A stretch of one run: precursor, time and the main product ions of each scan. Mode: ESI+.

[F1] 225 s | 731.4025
# m/z|int
731.4020|100

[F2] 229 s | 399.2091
# m/z|int
374.6897|34
396.6993|41
397.2006|37
399.2115|100

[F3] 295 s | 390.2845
# m/z|int
177.0883|100
178.0918|9
207.0991|34
253.1385|7
271.1917|27
272.1914|7
283.1505|5

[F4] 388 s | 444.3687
# m/z|int
95.0850|6
99.0444|17
105.0693|4
107.0854|5
109.1009|6
119.0846|3
121.1003|5
123.1163|4
133.1013|8
135.1165|3
147.1165|6
161.1319|4
163.1477|3
175.1478|4
245.2257|13
263.2357|11
307.2628|100
308.2659|18
309.2670|4
325.2732|15
326.2778|4
444.3673|55

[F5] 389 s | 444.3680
# m/z|int
93.0713|4
99.0443|17
107.0850|6
109.1021|10
119.0855|4
121.1021|4
133.1009|8
135.1161|5
137.1325|5
147.1172|8
161.1327|5
163.1494|4
179.1780|4
245.2254|16
263.2369|13
307.2625|100
308.2657|25
309.2711|4
323.2589|8
325.2722|13
326.2746|4
444.3676|46

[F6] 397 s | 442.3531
# m/z|int
99.0444|6
109.1008|3
121.0999|3
123.1176|3
135.1160|5
141.1264|6
149.1326|3
155.1044|5
169.1603|10
183.1378|7
185.1538|4
233.2268|3
251.2363|5
261.2212|5
262.2229|2
307.2626|11
323.2574|100
324.2607|20
325.2686|5
442.3521|31

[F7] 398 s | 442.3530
# m/z|int
95.0844|6
99.0433|4
141.1283|8
169.1591|6
183.1376|8
185.1538|4
211.1690|5
245.2277|5
251.2337|4
261.2203|7
307.2618|6
323.2583|100
324.2606|36
325.2691|14
442.3525|26

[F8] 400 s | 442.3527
# m/z|int
121.1019|2
123.1170|2
135.1174|4
153.1281|15
154.1302|4
183.1376|2
197.1527|3
219.2122|3
225.1497|2
251.2351|2
261.2221|2
323.2573|100
324.2602|26
325.2686|6
442.3512|26

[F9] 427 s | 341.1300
# m/z|int
255.2339|17
282.2785|100
283.2814|13
326.3042|12

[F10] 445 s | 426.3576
# m/z|int
95.0853|5
109.1011|5
121.1008|3
135.1178|3
307.2631|100
308.2659|18
309.2691|2
426.3568|19

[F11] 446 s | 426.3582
# m/z|int
95.0848|9
109.1006|8
121.1003|3
123.1171|4
135.1169|4
137.0940|2
151.1486|2
173.1361|2
307.2634|100
308.2666|26
309.2690|2
426.3570|22

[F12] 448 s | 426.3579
# m/z|int
95.0848|4
107.0855|4
109.1003|7
121.1013|3
123.1161|4
307.2636|100
308.2668|21
405.1626|4
426.3572|21

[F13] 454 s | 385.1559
# m/z|int
114.0912|11
127.0372|5
132.1018|54
144.0665|3
150.1109|13
161.0919|12
283.2629|100
296.2959|2

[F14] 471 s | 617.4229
# m/z|int
149.0224|7
193.0495|6
577.1341|19
596.1107|4
617.4237|100

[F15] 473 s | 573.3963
# m/z|int
149.0227|10
193.0505|7
214.1417|3
283.2604|5
385.0920|3
573.3966|100

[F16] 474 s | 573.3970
# m/z|int
149.0240|3
193.0503|3
214.1429|3
573.3967|100

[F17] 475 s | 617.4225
# m/z|int
617.4218|100
617.8741|4

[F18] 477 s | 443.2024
# m/z|int
142.9384|24
307.2585|4
363.2484|9
443.2037|100

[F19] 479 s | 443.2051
# m/z|int
142.9385|22
283.2620|7
307.2707|2
319.2166|2
323.2526|2
363.2468|5
364.2520|2
443.2048|100

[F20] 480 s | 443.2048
# m/z|int
142.9382|16
283.2644|37
284.2668|4
363.2441|8
401.1688|5
419.1779|8
437.1950|6
443.2051|100

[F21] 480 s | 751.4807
# m/z|int
443.2104|3
749.4976|4
751.4804|100

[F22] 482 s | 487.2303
# m/z|int
142.9383|7
365.1449|7
366.1447|2
367.2798|7
368.2795|2
383.1563|7
383.2822|3
384.1554|3
401.1660|9
402.1749|4
403.1626|2
407.2741|6
408.2767|2
419.1758|20
420.1813|7
421.1757|2
437.1859|14
438.1906|2
442.1924|3
485.2890|14
487.2305|100

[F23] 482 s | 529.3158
# m/z|int
122.0659|4
133.0896|5
166.0872|4
199.1327|19
200.1344|5
247.2035|4
255.2318|26
256.2350|4
419.1731|4
487.2289|14
526.8083|6
529.3149|100

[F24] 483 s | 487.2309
# m/z|int
142.9373|12
365.1431|6
366.1446|2
367.2819|6
368.2878|4
383.1549|9
383.2708|2
401.1654|14
402.1695|2
407.2751|6
419.1738|23
420.1796|6
437.1861|12
438.1916|3
485.2900|13
487.2308|100

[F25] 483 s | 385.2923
# m/z|int
283.2622|24
284.2656|4
297.2782|36
298.2812|5
310.3063|5
324.3255|100
325.3287|33
327.2859|5
385.2928|10

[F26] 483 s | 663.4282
# m/z|int
227.1985|6
661.3951|4
661.4512|6
663.4271|100

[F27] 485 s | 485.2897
# m/z|int
142.9377|17
243.1205|9
247.2054|12
365.1452|13
367.2878|15
383.1543|36
401.1664|19
407.2762|15
419.1768|47
437.1884|29
482.2167|7
482.2847|14
482.7843|11
485.2884|100

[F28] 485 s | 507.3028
# m/z|int
227.2007|17
228.2040|5
261.1094|4
429.3175|100
430.3225|23
460.1675|6
507.3046|29

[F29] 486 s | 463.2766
# m/z|int
199.0956|4
227.1976|10
247.2017|5
283.2656|4
284.2649|7
365.1435|5
383.1545|11
385.2922|100
386.2959|23
401.1667|9
402.1696|5
419.1779|15
420.1805|5
437.1863|7
460.2653|5
463.2762|51

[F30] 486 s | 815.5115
# m/z|int
487.2351|2
488.2399|2
531.2596|2
815.5112|100

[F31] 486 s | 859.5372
# m/z|int
353.3517|2
531.2572|9
532.2618|2
859.5372|100

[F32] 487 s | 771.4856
# m/z|int
771.4855|100

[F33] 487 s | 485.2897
# m/z|int
133.0865|8
142.9367|9
177.1131|9
227.1991|14
228.2029|8
239.1466|12
283.2620|100
284.2659|41
285.2761|7
310.3111|9
365.1479|13
383.1534|16
401.1638|31
407.3381|8
419.1765|29
437.1852|20
485.2896|45

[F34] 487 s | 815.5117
# m/z|int
283.2617|1
487.2367|1
815.5114|100

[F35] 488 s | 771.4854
# m/z|int
771.4855|100

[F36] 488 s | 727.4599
# m/z|int
727.4592|100

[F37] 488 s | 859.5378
# m/z|int
133.0901|3
531.2562|6
532.2579|2
859.5369|100

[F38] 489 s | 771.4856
# m/z|int
291.2320|1
685.3826|1
771.4855|100

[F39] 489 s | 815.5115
# m/z|int
283.2649|2
815.5117|100

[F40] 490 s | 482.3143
# m/z|int
164.1278|8
283.2623|100
284.2647|27
285.2694|5

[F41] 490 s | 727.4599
# m/z|int
727.4597|100

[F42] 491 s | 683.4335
# m/z|int
597.3215|1
683.4338|100

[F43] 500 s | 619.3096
# m/z|int
133.0843|1
147.0788|1
177.1105|1
291.2281|1
499.3602|8
500.3656|2
539.3580|2
617.3021|1
619.3095|100

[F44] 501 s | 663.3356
# m/z|int
133.0853|1
543.3859|5
544.3886|2
561.3934|1
563.4048|1
583.3802|1
622.3927|1
663.3359|100

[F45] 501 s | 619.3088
# m/z|int
133.0860|4
177.1116|4
499.3595|7
500.3541|3
619.3099|100

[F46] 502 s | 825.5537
# m/z|int
825.5541|100

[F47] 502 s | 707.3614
# m/z|int
587.4086|3
588.4128|1
605.4219|1
606.4277|1
607.4318|1
608.4252|1
707.3613|100

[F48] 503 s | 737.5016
# m/z|int
737.5015|100

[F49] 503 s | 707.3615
# m/z|int
587.4114|2
588.4128|1
606.4273|1
607.4343|1
707.3617|100

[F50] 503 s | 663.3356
# m/z|int
184.0714|4
543.3867|6
663.3347|100

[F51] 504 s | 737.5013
# m/z|int
737.5016|100

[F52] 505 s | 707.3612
# m/z|int
177.1117|1
587.4116|3
588.4146|2
707.3611|100

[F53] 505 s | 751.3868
# m/z|int
177.1145|2
631.4407|3
649.4501|2
650.4483|3
651.4539|3
713.3218|2
751.3868|100

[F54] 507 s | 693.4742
# m/z|int
693.4741|100

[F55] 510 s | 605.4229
# m/z|int
587.4136|2
605.4221|100

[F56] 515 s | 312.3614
# m/z|int
296.3297|5
312.3607|100

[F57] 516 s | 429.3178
# m/z|int
283.2615|4
297.2752|2
309.2862|2
311.2939|33
312.2979|8
324.3262|3
325.3240|2
426.4289|2
429.3176|100

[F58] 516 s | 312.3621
# m/z|int
296.3302|4
312.3614|100

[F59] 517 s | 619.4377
# m/z|int
105.0693|11
585.3787|4
585.8625|3
619.4369|100

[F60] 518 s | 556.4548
# m/z|int
109.0993|4
173.1173|2
199.1330|83
200.1364|13
201.1385|2
283.2636|100
284.2654|24
285.2654|2
311.2921|2
556.4539|22

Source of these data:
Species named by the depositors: Homo sapiens
MS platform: maXis
Preparation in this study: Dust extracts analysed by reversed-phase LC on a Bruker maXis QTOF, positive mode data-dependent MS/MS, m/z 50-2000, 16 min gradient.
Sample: health: no asthma; material: child mattress dust
Data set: Mattress Dust
Keywords: asthma
Accession: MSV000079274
